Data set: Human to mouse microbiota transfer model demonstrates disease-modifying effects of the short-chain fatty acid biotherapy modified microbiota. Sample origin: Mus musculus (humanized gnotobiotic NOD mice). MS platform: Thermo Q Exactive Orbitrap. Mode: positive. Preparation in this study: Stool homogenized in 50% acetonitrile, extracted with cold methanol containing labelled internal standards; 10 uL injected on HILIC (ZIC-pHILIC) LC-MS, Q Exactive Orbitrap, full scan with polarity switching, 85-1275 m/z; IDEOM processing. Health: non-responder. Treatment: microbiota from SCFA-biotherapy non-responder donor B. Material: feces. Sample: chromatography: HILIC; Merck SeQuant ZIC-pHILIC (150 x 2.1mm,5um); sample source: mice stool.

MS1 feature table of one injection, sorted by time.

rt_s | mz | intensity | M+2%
319 | 264.123 | 1.0e6 | -
319 | 167.107 | 1.0e6 | -
320 | 311.161 | 4.9e6 | -
320 | 408.312 | 3.7e6 | -
320 | 190.108 | 2.7e6 | -
320 | 259.097 | 2.7e6 | -
320 | 243.134 | 2.3e6 | -
320 | 239.150 | 1.8e6 | -
320 | 427.218 | 1.4e6 | -
320 | 186.113 | 1.4e6 | -
320 | 273.124 | 1.3e6 | -
320 | 459.381 | 1.2e6 | -
320 | 241.144 | 1.2e6 | -
320 | 450.177 | 1.1e6 | -
321 | 442.377 | 3.4e6 | -
321 | 281.150 | 3.3e6 | -
321 | 276.181 | 2.9e6 | -
321 | 325.155 | 2.2e6 | -
321 | 508.401 | 1.8e6 | -
321 | 246.098 | 1.4e6 | -
321 | 472.351 | 1.3e6 | -
321 | 506.385 | 1.3e6 | -
321 | 489.358 | 1.2e6 | -
321 | 334.129 | 1.1e6 | -
321 | 320.113 | 1.0e6 | -
321 | 313.152 | 1.0e6 | -
321 | 329.151 | 9.8e5 | -
322 | 184.061 | 3.0e6 | -
322 | 171.066 | 1.9e6 | -
322 | 270.134 | 1.2e6 | -
322 | 270.179 | 1.2e6 | -
322 | 287.161 | 1.0e6 | -
323 | 273.182 | 3.7e6 | -
323 | 491.372 | 2.7e6 | -
323 | 421.212 | 1.8e6 | -
323 | 437.342 | 1.4e6 | -
323 | 277.119 | 1.3e6 | -
323 | 316.138 | 1.0e6 | -
323 | 413.379 | 1.0e6 | -
323 | 317.151 | 9.8e5 | -
324 | 400.139 | 5.0e6 | -
324 | 345.213 | 1.7e6 | -
324 | 299.173 | 1.4e6 | -
324 | 628.188 | 1.2e6 | -
324 | 362.124 | 1.1e6 | -
324 | 265.119 | 1.7e6 | -
324 | 308.147 | 1.6e6 | -
324 | 391.286 | 1.4e6 | -
325 | 239.139 | 2.8e6 | -
325 | 507.284 | 2.8e6 | -
325 | 238.108 | 1.8e6 | -
325 | 212.137 | 1.7e6 | -
325 | 241.071 | 1.5e6 | -
325 | 304.188 | 1.5e6 | -
325 | 308.113 | 1.3e6 | -
325 | 188.129 | 1.3e6 | -
325 | 229.182 | 1.2e6 | -
325 | 286.128 | 1.1e6 | -
326 | 271.191 | 3.2e6 | -
326 | 380.134 | 2.8e6 | -
326 | 237.124 | 2.3e6 | -
326 | 300.157 | 1.5e6 | -
326 | 331.198 | 1.4e6 | -
326 | 283.128 | 1.3e6 | -
326 | 325.176 | 1.0e6 | -
327 | 210.077 | 1.6e6 | -
327 | 271.154 | 1.6e6 | -
327 | 266.139 | 1.6e6 | -
327 | 144.102 | 1.5e6 | -
327 | 282.146 | 1.2e6 | -
327 | 272.161 | 1.1e6 | -
328 | 409.165 | 2.5e6 | -
328 | 324.144 | 2.2e6 | -
328 | 280.118 | 1.4e6 | -
328 | 364.140 | 1.2e6 | -
328 | 148.097 | 1.2e6 | -
328 | 151.112 | 1.0e6 | -
329 | 195.123 | 3.7e6 | -
329 | 279.136 | 3.2e6 | -
329 | 240.087 | 1.5e6 | -
329 | 371.193 | 1.2e6 | -
329 | 424.209 | 1.1e6 | -
329 | 366.156 | 1.0e6 | -
329 | 316.188 | 9.9e5 | -
330 | 261.145 | 3.2e6 | -
330 | 226.108 | 2.5e6 | -
330 | 378.196 | 2.4e6 | -
330 | 478.240 | 2.0e6 | -
330 | 274.177 | 1.4e6 | -
330 | 490.391 | 1.3e6 | -
330 | 304.103 | 1.2e6 | -
330 | 379.151 | 1.1e6 | -
330 | 285.145 | 1.1e6 | -
331 | 342.154 | 3.1e6 | -
331 | 288.180 | 2.0e6 | -
331 | 361.140 | 1.4e6 | -
331 | 278.102 | 1.1e6 | -
332 | 440.361 | 3.3e6 | -
332 | 339.155 | 1.7e6 | -
332 | 312.157 | 1.3e6 | -
332 | 283.166 | 1.3e6 | -
332 | 381.166 | 1.2e6 | -
332 | 338.123 | 1.2e6 | -
333 | 325.092 | 3.7e6 | -
333 | 223.170 | 3.3e6 | -
333 | 327.155 | 1.9e6 | -
333 | 423.363 | 1.9e6 | -
333 | 369.177 | 1.1e6 | -
333 | 181.050 | 1.1e6 | -
333 | 411.178 | 9.9e5 | -
334 | 297.182 | 3.2e6 | -
334 | 236.173 | 1.1e6 | -
334 | 276.145 | 1.1e6 | -
334 | 304.139 | 1.1e6 | -
334 | 348.145 | 9.9e5 | -
334 | 246.170 | 5.0e6 | -
334 | 258.134 | 2.8e6 | -
334 | 256.118 | 2.2e6 | -
334 | 254.184 | 1.7e6 | -
334 | 359.182 | 1.3e6 | -
334 | 282.097 | 1.1e6 | -
334 | 234.134 | 1.0e6 | -
334 | 492.376 | 9.8e5 | -
335 | 238.072 | 4.6e6 | -
335 | 253.144 | 1.9e6 | -
335 | 340.139 | 1.5e6 | -
335 | 247.129 | 1.2e6 | -
335 | 306.135 | 1.2e6 | -
336 | 254.150 | 2.5e6 | -
336 | 228.160 | 1.9e6 | -
336 | 133.101 | 1.5e6 | -
336 | 132.102 | 1.0e6 | -
337 | 231.134 | 1.9e6 | -
337 | 289.165 | 1.8e6 | -
337 | 309.144 | 1.4e6 | -
337 | 250.192 | 9.8e5 | -
338 | 171.113 | 3.4e6 | -
339 | 306.191 | 1.7e6 | -
339 | 141.114 | 1.7e6 | -
339 | 104.071 | 1.6e6 | -
339 | 271.064 | 1.1e6 | -
339 | 475.377 | 1.1e6 | -
340 | 421.347 | 1.5e6 | -
340 | 222.078 | 1.3e6 | -
340 | 350.124 | 1.3e6 | -
340 | 368.134 | 1.2e6 | -
341 | 616.188 | 1.8e6 | -
341 | 242.103 | 1.6e6 | -
341 | 292.118 | 1.5e6 | -
341 | 274.108 | 9.9e5 | -
342 | 271.130 | 1.5e6 | -
342 | 269.114 | 1.2e6 | -
342 | 198.113 | 9.9e5 | -
343 | 395.203 | 1.5e6 | -
343 | 199.061 | 1.4e6 | -
343 | 369.167 | 1.3e6 | -
343 | 215.139 | 1.1e6 | -
344 | 219.087 | 3.5e6 | -
344 | 310.129 | 2.4e6 | -
344 | 266.103 | 2.0e6 | -
344 | 337.140 | 1.4e6 | -
344 | 260.113 | 1.3e6 | -
344 | 198.077 | 1.3e6 | -
344 | 192.087 | 1.1e6 | -
344 | 185.129 | 9.9e5 | -
345 | 309.087 | 4.2e6 | -
345 | 298.129 | 1.6e6 | -
345 | 218.139 | 9.8e5 | -
346 | 268.118 | 2.2e6 | -
346 | 296.113 | 2.0e6 | -
346 | 282.133 | 1.5e6 | -
346 | 274.129 | 1.2e6 | -
347 | 243.087 | 3.4e6 | -
347 | 225.124 | 3.3e6 | -
347 | 229.155 | 3.1e6 | -
347 | 216.124 | 1.7e6 | -
347 | 474.366 | 1.7e6 | -
347 | 326.159 | 1.5e6 | -
347 | 375.176 | 1.5e6 | -
347 | 311.147 | 1.3e6 | -
347 | 224.103 | 1.1e6 | -
347 | 208.097 | 1.0e6 | -
347 | 297.159 | 9.9e5 | -
348 | 248.092 | 3.2e6 | -
348 | 418.206 | 2.7e6 | -
348 | 196.097 | 1.9e6 | -
348 | 232.119 | 1.7e6 | -
348 | 314.123 | 1.5e6 | -
348 | 182.082 | 1.4e6 | -
348 | 217.064 | 1.3e6 | -
348 | 144.066 | 1.2e6 | -
348 | 302.137 | 1.2e6 | -
348 | 140.071 | 1.2e6 | -
348 | 128.071 | 1.1e6 | -
348 | 367.152 | 1.1e6 | -
348 | 166.087 | 1.1e6 | -
348 | 258.097 | 1.1e6 | -
349 | 273.085 | 3.5e6 | -
349 | 458.372 | 3.5e6 | -
349 | 262.165 | 2.5e6 | -
